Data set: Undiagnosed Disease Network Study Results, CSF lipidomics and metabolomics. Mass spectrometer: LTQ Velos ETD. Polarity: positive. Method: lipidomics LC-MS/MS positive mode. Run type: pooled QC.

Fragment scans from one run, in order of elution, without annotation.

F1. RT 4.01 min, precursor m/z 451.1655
# m/z, Intensität
387.192, 55.0
395.055, 100.0
433.120, 45.7

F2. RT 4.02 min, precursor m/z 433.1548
# m/z, Intensität
321.039, 20.6
347.081, 4.6
377.099, 100.0
387.226, 4.9
388.221, 7.6

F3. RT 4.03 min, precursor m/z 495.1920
# m/z, Intensität
369.180, 13.9
439.075, 100.0

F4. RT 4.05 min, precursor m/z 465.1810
# m/z, Intensität
387.197, 65.4
409.105, 40.3
433.160, 100.0

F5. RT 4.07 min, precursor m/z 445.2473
# m/z, Intensität
118.031, 6.2
121.147, 5.0
175.015, 14.5
197.118, 6.5
211.120, 11.9
219.007, 6.3
221.171, 7.1
243.241, 5.6
253.267, 8.4
255.097, 10.4
283.265, 5.5
285.337, 6.4
297.184, 9.9
298.245, 11.1
301.356, 6.7
313.178, 14.1
324.401, 8.1
335.134, 9.6
356.123, 5.5
357.316, 8.9
385.376, 9.6
386.163, 13.3
398.089, 4.6
409.349, 13.1
410.389, 12.5
413.303, 12.2
425.209, 4.9
427.329, 46.7
428.300, 100.0
429.172, 39.1
430.515, 4.2

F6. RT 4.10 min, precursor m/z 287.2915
# m/z, Intensität
104.114, 3.8
128.044, 4.4
147.100, 34.9
269.180, 1.6
287.296, 100.0

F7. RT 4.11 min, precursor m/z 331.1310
# m/z, Intensität
83.061, 9.8
101.052, 5.0
174.982, 69.4
181.012, 6.1
227.043, 9.4
231.055, 42.9
275.039, 100.0
313.209, 5.6

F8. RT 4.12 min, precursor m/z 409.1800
# m/z, Intensität
117.010, 1.5
313.121, 4.3
321.030, 1.5
331.132, 29.1
377.093, 27.9
391.107, 1.3
409.176, 100.0

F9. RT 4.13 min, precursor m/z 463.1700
# m/z, Intensität
275.009, 11.5
351.040, 17.4
407.103, 100.0
463.166, 31.9

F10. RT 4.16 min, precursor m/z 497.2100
# m/z, Intensität
197.037, 13.3
401.207, 44.7
419.192, 100.0
440.158, 9.1
441.143, 14.1
447.153, 22.9
465.183, 57.0
479.204, 29.4

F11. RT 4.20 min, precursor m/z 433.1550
# m/z, Intensität
321.042, 18.7
347.132, 4.4
377.133, 100.0

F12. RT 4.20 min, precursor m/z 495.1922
# m/z, Intensität
369.198, 13.2
439.119, 100.0

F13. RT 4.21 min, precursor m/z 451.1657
# m/z, Intensität
387.192, 53.8
395.061, 100.0
433.156, 47.6
434.126, 6.2

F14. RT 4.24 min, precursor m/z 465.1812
# m/z, Intensität
387.172, 62.5
409.113, 50.5
433.152, 100.0

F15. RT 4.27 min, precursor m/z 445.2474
# m/z, Intensität
147.110, 5.8
177.211, 14.4
197.018, 23.3
203.079, 25.4
220.845, 6.9
256.010, 11.5
257.030, 4.9
259.154, 10.6
268.097, 25.0
293.986, 13.4
304.191, 7.4
307.225, 16.5
309.153, 29.2
313.168, 34.5
315.218, 19.6
327.161, 10.6
347.221, 38.4
353.300, 39.3
382.124, 30.9
383.088, 11.1
385.992, 6.0
404.341, 11.5
409.787, 21.2
426.773, 81.1
427.480, 84.1
428.452, 58.8
429.241, 100.0
436.718, 10.8

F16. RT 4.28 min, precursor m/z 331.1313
# m/z, Intensität
83.083, 11.1
101.060, 4.0
175.021, 69.3
181.033, 7.9
227.117, 8.4
231.055, 44.1
275.065, 100.0

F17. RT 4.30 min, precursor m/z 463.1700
# m/z, Intensität
275.009, 11.8
351.040, 22.6
407.103, 100.0
463.166, 26.1

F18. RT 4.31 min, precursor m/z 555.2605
# m/z, Intensität
492.914, 13.7
496.346, 4.6
497.210, 100.0
502.854, 17.2
537.277, 4.9

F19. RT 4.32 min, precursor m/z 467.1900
# m/z, Intensität
117.010, 6.2
331.132, 18.2
332.135, 40.5
333.137, 74.0
371.189, 11.6
377.091, 6.6
378.095, 16.0
379.098, 31.8
387.197, 6.6
388.199, 12.3
389.200, 56.3
410.120, 6.3
411.125, 14.7
433.156, 6.4
434.159, 20.8
435.161, 100.0
449.176, 4.5
467.186, 31.3

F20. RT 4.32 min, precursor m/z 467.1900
# m/z, Intensität
387.255, 8.8
388.236, 64.6
389.220, 35.4
409.202, 6.3
410.164, 26.8
411.158, 13.7
433.278, 10.2
434.211, 100.0
435.153, 59.6

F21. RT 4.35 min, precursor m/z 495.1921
# m/z, Intensität
369.241, 12.3
439.145, 100.0

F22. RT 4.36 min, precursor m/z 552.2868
# m/z, Intensität
464.347, 5.1
465.151, 100.0
466.249, 5.7
543.738, 20.6

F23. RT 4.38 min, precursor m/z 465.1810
# m/z, Intensität
331.178, 4.1
387.236, 66.7
409.126, 26.4
433.177, 100.0

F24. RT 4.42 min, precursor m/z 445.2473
# m/z, Intensität
169.070, 22.7
183.156, 34.2
213.245, 8.2
239.287, 20.5
251.110, 45.2
297.112, 54.3
306.083, 10.9
315.379, 11.4
318.060, 13.4
321.250, 7.7
340.090, 16.6
340.957, 9.2
343.218, 21.4
354.344, 39.6
357.169, 51.4
361.155, 25.3
369.272, 15.5
382.243, 13.6
386.229, 24.3
387.332, 27.9
427.265, 60.6
428.206, 94.9
429.113, 100.0
436.844, 31.2

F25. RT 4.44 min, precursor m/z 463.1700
# m/z, Intensität
275.009, 9.0
351.041, 17.4
407.104, 100.0
463.166, 27.3

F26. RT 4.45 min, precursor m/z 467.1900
# m/z, Intensität
117.010, 7.0
181.027, 5.2
323.035, 4.5
331.132, 18.3
332.135, 41.9
333.137, 80.9
371.190, 14.1
377.091, 5.7
378.096, 20.2
379.098, 38.9
387.196, 5.8
388.198, 9.7
389.200, 57.2
411.126, 11.5
433.157, 5.0
434.159, 19.8
435.161, 100.0
449.171, 4.3
467.187, 18.1

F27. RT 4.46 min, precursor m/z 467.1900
# m/z, Intensität
387.228, 8.8
388.215, 62.2
389.186, 38.8
409.089, 5.5
410.121, 20.2
411.118, 12.7
433.193, 10.6
434.173, 100.0
435.115, 66.6

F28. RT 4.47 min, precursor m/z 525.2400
# m/z, Intensität
419.195, 13.9
452.898, 7.9
463.419, 38.7
465.216, 52.8
466.240, 100.0
467.225, 54.8
469.260, 58.9
483.190, 55.2
507.290, 17.5
516.258, 86.4
516.912, 20.7

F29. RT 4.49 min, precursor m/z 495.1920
# m/z, Intensität
369.149, 13.8
439.117, 100.0
495.188, 29.5

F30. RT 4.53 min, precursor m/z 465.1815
# m/z, Intensität
331.113, 4.4
387.181, 64.1
409.099, 23.9
433.127, 100.0

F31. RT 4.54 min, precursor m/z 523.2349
# m/z, Intensität
465.237, 100.0

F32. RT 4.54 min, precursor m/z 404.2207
# m/z, Intensität
149.047, 4.5
171.214, 4.6
179.993, 4.2
183.192, 4.6
193.191, 4.1
300.178, 5.1
311.675, 39.5
327.042, 4.7
329.170, 6.3
330.295, 4.7
341.307, 5.6
349.069, 13.0
359.163, 4.6
369.224, 6.9
372.261, 4.6
386.220, 15.9
387.259, 100.0

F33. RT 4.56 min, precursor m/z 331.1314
# m/z, Intensität
83.083, 11.2
101.062, 4.7
175.006, 69.4
181.031, 7.4
227.027, 8.9
231.067, 42.1
275.054, 100.0

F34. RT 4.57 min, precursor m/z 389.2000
# m/z, Intensität
175.016, 7.3
176.019, 4.2
177.020, 4.7
277.075, 6.2
332.135, 33.0
333.137, 100.0
389.201, 12.9

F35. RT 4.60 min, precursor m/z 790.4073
# m/z, Intensität
175.206, 7.5
271.235, 5.8
285.192, 4.5
291.211, 10.7
346.252, 6.7
358.379, 4.2
407.383, 4.3
409.071, 4.7
442.276, 6.8
459.281, 5.9
468.361, 10.2
485.414, 6.8
538.255, 8.7
545.196, 6.3
559.485, 4.9
561.463, 8.6
570.420, 6.2
591.446, 7.1
605.417, 70.1
674.402, 4.3
687.166, 4.8
700.719, 5.4
715.268, 4.5
719.258, 4.9
731.569, 7.1
746.547, 9.7
751.533, 5.4
755.377, 10.0
772.295, 7.9
773.523, 100.0
778.770, 13.7
790.417, 42.2

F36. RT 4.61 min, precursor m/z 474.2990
# m/z, Intensität
387.142, 100.0
429.284, 4.2
439.308, 13.0
456.479, 6.9
457.283, 32.2
468.243, 5.3

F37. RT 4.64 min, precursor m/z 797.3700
# m/z, Intensität
409.176, 77.3
410.180, 100.0
411.183, 72.9

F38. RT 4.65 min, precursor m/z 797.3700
# m/z, Intensität
409.204, 73.5
410.201, 100.0
411.151, 75.0

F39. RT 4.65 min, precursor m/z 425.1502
# m/z, Intensität
145.827, 0.7
195.043, 3.2
214.082, 1.4
313.121, 1.9
323.190, 0.9
325.088, 13.7
331.115, 1.2
343.099, 17.5
344.136, 1.0
361.109, 5.7
365.147, 2.2
365.203, 0.9
383.159, 3.6
384.161, 1.1
395.133, 2.3
401.173, 1.6
416.378, 0.8
425.149, 100.0

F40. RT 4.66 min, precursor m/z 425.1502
# m/z, Intensität
181.156, 4.7
183.155, 5.0
193.138, 7.9
195.041, 11.3
251.096, 4.9
266.943, 6.9
279.038, 6.4
281.106, 5.3
307.180, 6.0
311.075, 8.2
313.193, 6.9
323.112, 12.8
325.039, 77.9
337.196, 14.7
339.182, 7.8
343.081, 10.6
351.151, 13.1
365.244, 47.4
366.231, 7.3
367.126, 7.2
369.027, 14.8
377.067, 5.1
379.385, 15.1
383.245, 10.5
389.230, 13.3
393.322, 13.0
395.185, 69.8
407.174, 100.0
408.235, 14.4
413.165, 10.6
